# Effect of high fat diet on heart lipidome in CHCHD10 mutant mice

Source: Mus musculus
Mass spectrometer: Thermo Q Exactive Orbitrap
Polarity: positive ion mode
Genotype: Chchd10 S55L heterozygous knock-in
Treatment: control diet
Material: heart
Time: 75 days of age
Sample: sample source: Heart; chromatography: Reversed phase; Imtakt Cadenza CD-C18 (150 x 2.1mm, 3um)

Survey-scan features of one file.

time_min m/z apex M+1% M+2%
21.53 854.6980 4.4e5 58 -
21.53 599.5031 3.8e5 - -
21.53 263.2367 3.5e5 - -
21.53 546.5616 2.9e5 - -
21.55 337.2733 5.9e6 27 -
21.55 690.6494 1.3e6 48 -
21.55 667.6676 1.2e6 51 21
21.55 622.5768 1.1e6 38 -
21.55 719.7023 7.3e5 54 -
21.55 610.5927 6.6e5 - -
21.55 828.6844 4.3e5 - -
21.57 579.5349 2.1e6 40 -
21.57 561.5241 1.3e6 43 -
21.57 1052.7882 1.3e6 79 29
21.57 606.5531 1.1e6 22 -
21.57 596.5628 5.8e5 61 -
21.57 882.6948 3.9e5 - -
21.59 758.6047 4.5e6 44 -
21.59 601.5174 1.1e6 36 -
21.59 640.5521 5.2e5 - -
21.59 728.5815 4.2e5 72 -
21.59 786.6800 4.1e5 - -
21.59 727.5559 3.7e5 - -
21.59 1195.0900 3.6e5 - -
21.59 719.5587 3.6e5 - -
21.59 1058.7463 2.9e5 - -
21.59 861.6755 2.8e5 - -
21.61 721.7173 3.1e6 55 14
21.61 732.5890 2.8e6 38 -
21.61 841.7150 2.8e6 58 19
21.61 714.6037 1.4e6 46 -
21.61 754.5712 5.7e5 38 -
21.61 752.6390 5.7e5 41 -
21.61 781.5911 5.7e5 - -
21.61 580.5860 4.3e5 - -
21.61 262.2525 4.2e5 - -
21.62 803.6994 4.7e6 43 13
21.62 894.6935 4.6e6 56 -
21.62 658.5528 3.4e6 46 18
21.62 707.7018 2.6e6 59 12
21.62 672.5915 1.6e6 40 -
21.62 678.6504 1.3e6 42 15
21.62 866.6600 1.0e6 55 -
21.62 584.5763 1.0e6 48 -
21.62 693.6858 9.5e5 44 -
21.62 840.6441 7.9e5 60 -
21.64 664.6326 2.1e6 49 -
21.64 874.6526 1.5e6 45 52
21.64 825.6793 4.0e5 - -
21.66 798.6813 4.7e6 54 18
21.66 693.5427 2.5e6 41 -
21.66 780.6698 1.6e6 47 -
21.66 830.7064 9.9e5 54 19
21.66 709.5148 8.5e5 46 -
21.66 1026.7730 6.2e5 51 -
21.66 914.6166 3.2e5 - -
21.66 618.6184 2.7e5 - -
21.68 853.6542 3.8e6 51 23
21.68 760.6200 2.0e6 51 12
21.68 838.1827 1.1e6 - -
21.68 905.6688 8.6e5 47 -
21.68 896.6389 4.9e5 67 -
21.68 774.6366 4.7e5 62 -
21.68 768.6277 4.5e5 - -
21.68 743.7046 4.3e5 - -
21.68 816.6568 4.0e5 - -
21.68 1024.6154 2.7e5 70 -
21.70 666.5658 5.6e5 - -
21.70 782.6033 5.3e5 62 -
21.70 598.5587 3.6e5 - -
21.70 880.1709 2.8e5 121 -
21.70 760.6562 2.7e5 55 -
21.72 647.5593 2.6e6 48 12
21.72 922.6591 1.9e6 58 22
21.72 1024.7655 4.3e5 55 -
21.72 706.6351 3.9e5 57 -
21.72 734.6009 3.8e5 - -
21.72 790.6699 2.9e5 - -
21.74 685.5160 2.6e6 48 17
21.74 740.6408 1.4e6 56 12
21.74 363.2889 6.5e5 - -
21.74 895.6396 4.3e5 - -
21.74 692.5812 3.6e5 45 -
21.74 938.6326 3.0e5 - -
21.76 670.5762 2.2e6 42 -
21.76 646.5769 2.0e6 29 -
21.76 676.5867 1.3e6 38 -
21.76 651.5320 1.2e6 38 -
21.76 385.2734 1.1e6 24 -
21.76 892.6757 8.4e5 64 -
21.76 726.6243 7.3e5 52 -
21.76 675.5316 7.0e5 43 -
21.76 681.5432 4.6e5 49 -
21.76 600.5557 3.9e5 40 -
21.76 605.5134 3.2e5 - -
21.76 605.5831 3.0e5 - -
21.76 667.5695 2.9e5 - -
21.78 626.5716 2.7e6 50 9
21.78 591.5344 6.4e5 43 -
21.78 771.6108 4.4e5 63 -
21.78 327.2890 2.8e5 - -
21.80 652.5874 3.7e6 41 8
21.80 766.6553 2.0e6 47 16
21.80 657.5427 1.5e6 - -
21.80 631.5271 1.4e6 - -
21.80 389.3047 1.1e6 36 -
21.80 647.5023 4.2e5 45 -
21.80 850.6733 4.2e5 - -
21.80 353.3047 3.6e5 - -
21.82 666.6389 2.5e6 48 11
21.82 792.6710 1.3e6 52 -
21.82 688.6211 8.4e5 47 -
21.82 673.5170 3.3e5 52 -
21.82 617.5498 2.9e5 - -
21.84 580.6391 3.1e6 43 9
21.84 618.5792 1.1e6 42 -
21.84 784.6653 5.6e5 51 -
21.84 797.6261 3.9e5 50 -
21.86 596.5978 5.1e6 42 8
21.86 776.6164 5.8e5 53 -
21.86 721.5736 5.5e5 52 -
21.86 824.6134 5.2e5 73 -
21.88 802.6319 2.0e6 47 -
21.88 640.6233 1.8e6 38 30
21.88 852.6472 1.5e6 - -
21.88 716.6185 1.3e6 48 -
21.88 714.6035 8.2e5 47 -
21.88 704.5815 8.1e5 - -
21.88 711.5315 6.9e5 47 -
21.88 730.5985 6.9e5 51 -
21.88 662.6051 4.7e5 43 -
21.88 773.6536 4.0e5 54 -
21.88 810.6823 3.5e5 48 -
21.88 719.5598 3.5e5 45 -
21.90 695.5581 3.2e6 44 15
21.90 677.5475 1.4e6 46 -
21.90 660.6289 1.1e6 46 -
21.90 695.7005 6.5e5 53 -
21.90 652.6324 4.2e5 38 -
21.90 897.7138 4.0e5 48 -
21.90 874.6263 3.5e5 38 -
21.90 693.5193 3.0e5 - -
21.92 672.5926 2.1e6 40 -
21.92 633.5067 1.7e6 44 -
21.92 858.6930 1.7e6 54 19
21.92 709.7167 8.8e5 53 -
21.92 832.6763 8.1e5 51 -
21.92 523.4721 3.8e5 50 -
21.92 797.4534 3.6e5 - -
21.92 674.5749 3.2e5 - -
21.94 675.4956 3.0e6 43 15
21.94 648.5923 2.4e6 47 12
21.94 696.6127 2.3e6 43 17
21.94 653.5481 1.9e6 - -
21.94 738.6601 1.7e6 49 14
21.94 724.6439 1.6e6 48 14
21.94 549.4886 1.6e6 38 -
21.94 383.3153 1.2e6 29 -
21.94 649.4806 6.6e5 32 -
21.94 572.5763 4.0e5 - -
21.94 1195.8118 3.2e5 85 -
21.96 710.6284 1.1e6 50 28
21.96 409.3309 6.7e5 34 -
21.96 722.7213 5.8e5 - -
21.96 808.6486 4.7e5 - -
21.96 744.5005 3.3e5 53 -
21.98 818.7180 2.8e6 29 -
21.98 381.2995 1.9e6 25 -
21.98 678.6507 9.5e5 - -
21.98 355.2839 8.5e5 - -
21.98 850.6554 7.1e5 46 -
21.98 598.5909 4.8e5 59 -
21.98 632.6322 3.8e5 - -
22.00 794.6855 2.5e6 52 17
22.00 666.6855 1.8e6 51 -
22.00 828.6470 1.0e6 41 -
22.00 652.6735 9.9e5 40 -
22.00 851.6962 8.7e5 50 -
22.00 361.2732 3.5e5 - -
22.00 638.6572 3.3e5 - -
22.00 718.5972 3.2e5 52 -
22.00 741.5709 2.9e5 - -
22.00 536.1654 2.8e5 - -
22.02 1054.8043 1.5e6 68 31
22.02 651.6509 7.3e5 - -
22.02 1059.7589 7.0e5 65 -
22.02 310.3102 4.3e5 - -
22.02 856.7137 3.9e5 - -
22.04 722.6296 1.7e6 51 -
22.04 736.6443 9.0e5 47 -
22.04 676.9996 3.8e5 - -
22.04 770.5151 3.4e5 - -
22.06 701.5108 3.4e6 47 12
22.06 764.6751 1.7e6 44 14
22.06 750.6594 1.4e6 54 -
22.06 407.3151 1.3e6 24 -
22.06 1033.7436 1.1e6 56 24
22.06 727.5265 8.3e5 47 -
22.06 1142.8195 5.1e5 65 -
22.06 748.6469 4.5e5 - -
